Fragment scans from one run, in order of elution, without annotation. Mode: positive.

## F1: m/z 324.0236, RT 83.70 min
178.960:220 180.153:160 263.248:211 264.056:999 264.977:662 266.108:352 281.208:156 305.272:814 306.237:983 307.206:481

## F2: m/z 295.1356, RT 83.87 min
123.103:65 179.113:148 207.170:83 221.201:92 235.222:217 237.203:316 253.084:119 259.267:65 277.208:999 278.245:187

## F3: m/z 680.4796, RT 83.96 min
595.231:285 599.313:97 620.441:194 621.494:354 622.447:186 623.246:114 624.515:266 644.626:124 662.575:999 663.528:526

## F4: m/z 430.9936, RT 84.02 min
98.984:999 104.992:721 208.953:485 210.951:225 311.295:519 312.300:117 318.921:65 320.921:71 343.015:76 361.028:82

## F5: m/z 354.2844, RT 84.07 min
103.041:999 175.027:528 294.183:98 295.214:38 296.257:50 312.309:39 336.217:212 337.321:303

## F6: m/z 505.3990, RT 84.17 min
417.460:99 420.270:114 421.197:121 423.241:146 445.293:335 447.374:238 463.384:110 487.478:999 488.412:325 497.032:283

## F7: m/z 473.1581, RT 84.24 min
104.992:98 116.968:309 195.036:999 237.083:86 263.047:66 296.942:142 305.095:361 361.158:639 363.168:60 417.219:305

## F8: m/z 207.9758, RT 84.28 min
133.094:101 136.015:108 137.164:118 148.122:370 163.203:98 164.132:208 166.066:627 166.986:187 190.123:999 191.077:660

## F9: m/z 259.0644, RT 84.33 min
156.913:551 198.185:282 199.155:324 201.075:132 215.990:218 216.948:844 231.176:148 240.204:206 241.151:999 242.024:352

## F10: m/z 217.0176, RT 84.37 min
111.152:77 115.049:121 155.061:440 157.060:999 157.943:98 161.065:71 173.106:705 175.183:193 198.197:84 199.146:609

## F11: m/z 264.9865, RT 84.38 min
221.993:68 222.977:999 223.978:309 224.979:46 247.242:36 264.987:456

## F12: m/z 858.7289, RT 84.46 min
183.984:999 771.622:49 773.516:87 798.639:176 799.619:74 800.515:51 814.680:43 840.241:67 840.938:161 841.770:92

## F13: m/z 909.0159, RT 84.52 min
607.673:139 625.557:170 626.618:122 627.582:277 823.609:129 824.743:176 848.456:117 849.728:655 850.922:999 890.960:200

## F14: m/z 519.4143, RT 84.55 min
434.078:255 435.019:113 437.255:172 445.427:123 457.418:118 459.351:490 461.287:251 483.513:147 501.498:999 502.504:202

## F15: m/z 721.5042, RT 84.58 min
161.024:40 184.073:999 185.077:102 337.376:31 356.359:30 367.034:36 400.997:62 635.615:33 635.892:37 709.438:32

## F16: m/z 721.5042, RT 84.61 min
184.017:569 597.448:279 636.296:336 637.219:285 639.428:298 661.484:630 662.629:358 702.836:378 703.635:999 704.590:420

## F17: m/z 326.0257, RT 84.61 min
98.984:112 174.992:32 223.995:271 224.979:544 233.037:38 249.974:120 266.006:134 266.987:999 267.011:222 267.993:62

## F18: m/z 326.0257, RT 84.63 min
133.027:74 197.131:84 245.159:118 250.960:337 267.055:999 269.154:62 285.290:65 308.373:92 309.252:255 310.159:94

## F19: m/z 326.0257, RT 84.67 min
181.008:42 193.063:46 265.011:72 265.972:999 267.015:301 268.155:60 284.103:51 307.201:182 308.225:417 309.220:114

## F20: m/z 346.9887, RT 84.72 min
187.040:167 209.126:125 262.047:111 285.278:100 287.125:275 289.154:261 303.341:99 305.195:147 329.245:999 330.176:162

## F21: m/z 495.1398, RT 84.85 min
259.065:999 383.141:119 439.203:399

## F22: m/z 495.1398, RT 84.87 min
259.013:999 383.279:35 413.318:50 435.356:136 437.334:57 439.242:767 459.530:32 476.521:69 477.451:218 478.487:36

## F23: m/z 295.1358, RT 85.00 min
138.000:408 149.133:281 178.972:356 179.027:999 181.084:219 207.100:397 221.117:317 277.135:222 277.163:208 277.202:420

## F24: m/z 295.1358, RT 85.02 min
123.125:98 179.063:111 207.105:88 235.052:224 237.124:286 249.202:163 253.273:85 259.200:136 277.174:999 278.259:166

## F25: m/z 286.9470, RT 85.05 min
104.992:999 177.068:137 205.046:36

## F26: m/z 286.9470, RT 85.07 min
104.913:999 177.048:95 205.087:152 227.011:149 228.928:117 244.182:111 245.098:82 268.251:130 269.208:359 270.187:60

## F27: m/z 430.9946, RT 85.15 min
98.984:999 104.992:628 208.953:432 210.950:186 311.295:452 312.298:114 320.919:71 343.017:53 361.027:59 413.349:39

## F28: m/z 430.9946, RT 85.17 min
104.912:167 237.041:182 311.359:759 318.892:457 320.952:999 349.021:487 371.323:222 373.239:230 412.341:201 413.407:819

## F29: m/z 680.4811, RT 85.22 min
595.268:596 596.314:254 598.197:273 599.337:184 620.501:416 621.423:218 622.545:446 624.557:433 662.667:999 663.616:817

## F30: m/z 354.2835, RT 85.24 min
102.984:999 174.990:527 294.059:68 295.037:34 296.178:48 336.256:223 337.178:299

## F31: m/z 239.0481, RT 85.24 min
116.968:866 117.971:323 138.001:469 162.001:184 179.027:362 180.995:281 182.154:159 195.036:459 196.040:999 197.041:521

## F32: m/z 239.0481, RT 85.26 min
124.107:55 178.971:999 181.123:49 182.136:108 193.177:46 194.995:295 196.009:737 196.995:577 221.157:505 222.197:103

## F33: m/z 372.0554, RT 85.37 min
104.992:57 228.901:999 314.003:113 315.011:306

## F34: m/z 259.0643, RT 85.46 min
156.947:516 177.078:230 199.109:413 201.210:371 216.068:294 217.085:999 223.265:162 240.235:143 241.224:472 242.245:223

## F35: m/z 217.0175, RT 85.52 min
114.148:81 115.053:74 155.072:401 157.003:999 159.131:86 161.109:79 173.078:403 175.073:80 189.176:105 199.070:671

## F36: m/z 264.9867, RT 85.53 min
221.993:58 222.977:999 223.978:314 224.979:45 247.242:36 264.987:444

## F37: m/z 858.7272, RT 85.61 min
183.980:999 574.889:55 718.104:56 771.773:60 772.904:52 797.665:45 798.881:175 799.794:96 840.971:239 841.862:79

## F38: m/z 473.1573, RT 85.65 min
103.075:52 116.968:50 195.036:796 237.083:551 238.221:49 296.943:69 361.157:271 369.137:55 417.219:999 469.543:52

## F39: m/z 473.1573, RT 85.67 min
194.983:87 237.049:999 391.047:74 413.278:120 414.230:44 415.233:79 417.270:768 454.343:70 455.441:178 456.383:78

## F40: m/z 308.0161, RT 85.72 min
178.146:167 248.118:740 249.217:132 250.187:153 265.119:207 266.157:215 266.923:902 289.285:326 290.237:999 291.224:412

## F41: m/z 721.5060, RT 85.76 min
183.996:526 533.511:311 636.296:248 637.136:234 661.543:865 663.805:459 685.536:240 702.875:269 703.737:999 704.672:340

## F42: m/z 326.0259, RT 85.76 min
98.984:122 163.034:33 223.995:260 224.979:530 233.036:37 249.975:123 266.006:131 266.987:999 267.011:208 267.993:73

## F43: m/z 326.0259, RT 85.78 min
197.057:75 245.120:99 250.986:370 253.200:54 267.039:999 285.181:59 291.214:54 308.270:83 309.216:298 310.285:75

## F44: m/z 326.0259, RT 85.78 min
222.994:34 223.978:80 224.979:350 266.006:420 266.989:999

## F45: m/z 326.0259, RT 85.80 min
181.066:51 237.217:51 265.275:103 266.071:999 267.105:380 268.120:58 281.160:61 307.264:273 308.215:366 309.267:143

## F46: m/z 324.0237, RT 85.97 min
222.977:406 239.001:49 264.004:407 264.987:999

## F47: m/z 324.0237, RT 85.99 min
235.070:128 263.165:184 263.978:646 265.004:611 266.080:222 282.128:129 289.267:115 305.179:453 306.166:999 307.117:335

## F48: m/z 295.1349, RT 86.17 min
122.994:130 179.039:185 207.197:135 235.101:355 237.105:352 249.123:122 253.229:111 259.231:105 277.204:999 278.189:167

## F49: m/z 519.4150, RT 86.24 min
434.094:181 435.042:103 436.785:96 437.406:130 457.546:159 459.275:445 461.382:234 483.407:97 501.494:999 502.523:195

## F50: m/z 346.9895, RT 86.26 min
186.993:140 203.129:187 209.188:144 287.135:326 289.107:231 303.081:144 304.118:124 305.041:147 311.323:174 329.303:999

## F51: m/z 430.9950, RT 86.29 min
98.984:999 104.992:722 184.986:47 208.954:597 210.950:282 311.295:549 312.298:97 320.919:97 343.015:80 361.027:65

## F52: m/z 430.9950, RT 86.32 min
104.893:202 237.096:277 311.311:999 312.356:308 318.989:574 320.974:879 349.035:591 371.289:231 412.504:234 413.346:774

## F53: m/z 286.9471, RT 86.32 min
104.992:999 177.068:186 205.045:36

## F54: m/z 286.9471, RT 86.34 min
104.922:999 155.056:89 205.147:276 227.044:195 228.990:191 243.132:83 245.177:87 268.231:151 269.179:654 270.102:161

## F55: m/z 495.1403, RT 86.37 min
259.065:999 383.141:77 439.203:346

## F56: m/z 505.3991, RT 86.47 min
417.391:148 423.251:290 443.514:126 445.337:369 446.385:112 447.314:278 486.842:234 487.480:999 488.423:500 497.050:365

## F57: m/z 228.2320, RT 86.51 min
87.910:153 128.043:972 168.018:985 170.192:393 181.959:154 186.110:331 186.978:230 192.168:260 210.111:999 211.173:658

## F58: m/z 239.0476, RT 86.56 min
116.968:427 117.971:162 138.001:326 162.001:168 179.027:567 180.995:220 182.154:107 195.036:435 196.040:999 197.041:639

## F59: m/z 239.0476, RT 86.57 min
124.036:67 133.012:81 178.953:999 182.184:124 193.104:61 195.007:345 195.966:921 196.965:565 221.135:575 222.160:116

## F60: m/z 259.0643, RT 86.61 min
156.934:263 177.082:313 199.095:248 201.131:197 215.200:175 216.056:174 217.068:957 224.135:159 241.217:999 242.149:181

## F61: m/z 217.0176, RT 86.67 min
111.046:82 129.082:81 155.015:310 157.091:999 158.035:103 173.097:427 174.080:68 175.039:107 199.041:695 200.113:60

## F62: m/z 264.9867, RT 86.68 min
221.993:58 222.977:999 223.978:316 224.979:54 247.242:34 264.987:446

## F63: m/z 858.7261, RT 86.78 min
184.009:999 587.566:51 602.394:89 773.421:50 798.489:174 799.713:159 801.007:104 822.914:53 840.851:229 841.817:114

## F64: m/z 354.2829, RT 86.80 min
103.061:999 175.085:484 294.136:38 295.149:49 296.261:48 318.262:34 336.364:199 337.301:243

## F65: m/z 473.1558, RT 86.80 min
103.075:109 104.992:76 116.968:86 195.036:941 237.083:455 247.172:55 296.941:87 361.158:338 386.856:59 417.219:999

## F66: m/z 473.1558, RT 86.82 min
195.122:131 237.069:999 391.016:78 413.385:140 415.306:68 417.300:824 437.295:78 454.547:83 455.441:319 456.320:82

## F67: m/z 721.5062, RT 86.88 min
184.073:999 185.077:137 292.841:40 329.999:40 372.264:46 400.998:71 414.411:41 494.315:42 634.703:42 659.831:63

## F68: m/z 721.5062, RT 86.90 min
184.057:802 603.020:228 635.964:258 637.064:395 639.448:336 661.454:861 663.444:477 702.554:419 703.712:999 704.662:361

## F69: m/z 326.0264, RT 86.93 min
98.984:121 223.995:263 224.979:578 233.036:43 249.974:145 266.005:122 266.987:999 267.011:206 267.993:75

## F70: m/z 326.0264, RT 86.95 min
133.011:56 197.069:93 245.110:86 251.017:242 266.207:51 267.043:999 269.163:71 285.249:61 309.242:216 310.323:60

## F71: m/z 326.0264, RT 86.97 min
241.132:57 251.231:76 265.286:124 266.036:999 266.999:341 268.081:65 284.152:65 307.363:332 308.377:392 309.304:92

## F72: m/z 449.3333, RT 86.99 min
149.023:999 150.026:866 179.027:780 218.237:562 224.741:597 266.803:567 389.227:568 431.357:575 431.398:783 431.428:671

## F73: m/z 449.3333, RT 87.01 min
141.149:307 142.088:274 289.234:180 290.190:185 291.172:303 367.228:200 389.255:522 391.346:202 431.349:999 432.358:155

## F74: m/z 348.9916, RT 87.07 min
195.043:67 205.120:71 221.094:74 233.088:101 267.066:314 289.161:141 291.197:260 303.183:88 305.246:150 331.087:999

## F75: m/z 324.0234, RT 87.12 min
179.043:152 238.988:207 263.134:219 264.018:572 265.068:645 266.126:174 282.189:169 305.154:590 306.218:999 307.240:310

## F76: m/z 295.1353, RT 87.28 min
123.065:111 179.008:96 221.086:123 235.142:287 237.055:413 253.124:149 259.194:116 276.221:88 277.218:999 278.268:116

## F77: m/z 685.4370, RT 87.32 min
429.080:202 430.268:169 600.166:159 603.263:183 625.209:503 627.283:233 667.459:999 668.568:655

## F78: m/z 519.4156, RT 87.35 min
113.151:734 135.970:650 195.100:999 225.123:761 252.301:741 421.782:717 453.314:700 459.389:908 465.261:812 501.964:888

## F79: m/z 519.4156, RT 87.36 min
413.164:84 434.350:153 435.237:96 437.144:221 459.296:451 460.311:117 461.320:294 483.420:101 501.432:999 502.381:189

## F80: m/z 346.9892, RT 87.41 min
187.018:180 209.144:162 264.957:306 287.131:354 289.220:326 303.014:234 305.153:191 328.382:181 329.260:999 330.103:261

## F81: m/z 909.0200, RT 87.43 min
607.593:106 625.607:204 626.591:176 627.603:228 824.683:129 848.958:125 849.692:659 850.933:999 890.898:154 891.775:161

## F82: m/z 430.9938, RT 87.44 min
98.984:999 104.992:547 184.985:56 208.953:235 210.950:133 311.295:701 312.298:122 316.927:52 343.018:42 361.026:46

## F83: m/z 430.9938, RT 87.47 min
105.031:234 237.021:204 311.276:999 319.002:479 320.927:647 343.199:311 349.028:398 371.150:332 373.141:300 413.365:626

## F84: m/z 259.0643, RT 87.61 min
137.122:90 156.897:390 159.019:106 199.113:283 201.085:83 213.049:197 217.015:999 240.183:206 241.143:689 242.114:180

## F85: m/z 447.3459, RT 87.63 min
85.019:290 99.042:229 141.048:854 148.960:88 289.094:999 307.189:423 429.360:66

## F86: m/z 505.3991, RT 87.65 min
421.131:79 423.137:139 443.454:80 445.220:212 447.302:123 461.233:92 469.358:98 487.350:999 488.352:198 496.813:327

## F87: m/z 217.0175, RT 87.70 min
155.006:316 155.919:55 157.047:999 158.076:71 161.131:56 173.027:526 175.165:110 189.160:116 198.056:67 199.140:475

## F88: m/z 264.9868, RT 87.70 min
221.993:79 222.977:999 223.978:354 224.979:61 247.242:52 264.987:773

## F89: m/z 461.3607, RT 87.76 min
102.891:73 104.992:85 149.023:999 222.976:111 293.974:73 313.159:77 399.359:76 417.453:70 443.388:83 461.354:644

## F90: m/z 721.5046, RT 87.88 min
122.072:38 126.099:38 184.073:999 185.076:114 203.870:36 204.842:42 305.296:45 400.997:94 468.805:43 653.145:38

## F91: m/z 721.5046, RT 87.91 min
184.032:281 597.560:141 636.171:121 639.644:155 661.483:711 662.478:182 663.647:296 686.467:132 702.897:171 703.907:999

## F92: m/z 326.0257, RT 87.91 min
98.984:121 163.034:34 223.995:276 224.979:552 233.036:44 249.974:138 266.006:117 266.987:999 267.011:195 267.993:79

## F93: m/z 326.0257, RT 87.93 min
122.958:65 133.101:67 197.010:157 245.131:118 250.916:330 253.149:92 266.312:58 266.980:999 309.190:284 310.192:66

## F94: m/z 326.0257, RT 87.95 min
241.063:77 266.025:999 266.994:300 281.305:57 284.162:98 289.320:42 290.318:48 307.301:318 308.271:400 309.344:119

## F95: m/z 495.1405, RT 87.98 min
217.018:31 259.065:999 327.078:124 383.140:433 439.203:623

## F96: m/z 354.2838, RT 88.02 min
103.015:999 175.062:494 294.210:48 295.152:42 336.290:231 337.253:336

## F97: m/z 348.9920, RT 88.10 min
169.165:96 267.018:193 289.184:363 291.259:165 306.278:114 307.166:223 313.334:173 330.325:100 331.346:999 332.346:214

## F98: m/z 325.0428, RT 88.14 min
193.028:105 243.028:116 251.157:85 264.254:99 264.999:946 265.978:275 267.088:202 289.232:158 306.204:193 307.199:999

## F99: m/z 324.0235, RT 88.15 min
222.977:186 239.000:64 264.003:465 264.987:999

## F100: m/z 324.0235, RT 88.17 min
239.065:280 264.100:776 265.046:648 266.176:198 267.198:126 281.284:165 282.347:123 305.294:697 306.288:999 307.261:404

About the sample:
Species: Homo sapiens
Mass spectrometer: LTQ Orbitrap Velos
This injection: material: Calu-3 2B4 cells; method: lipidomics, positive mode; time: 24 hours; treatment: mock infection
Project: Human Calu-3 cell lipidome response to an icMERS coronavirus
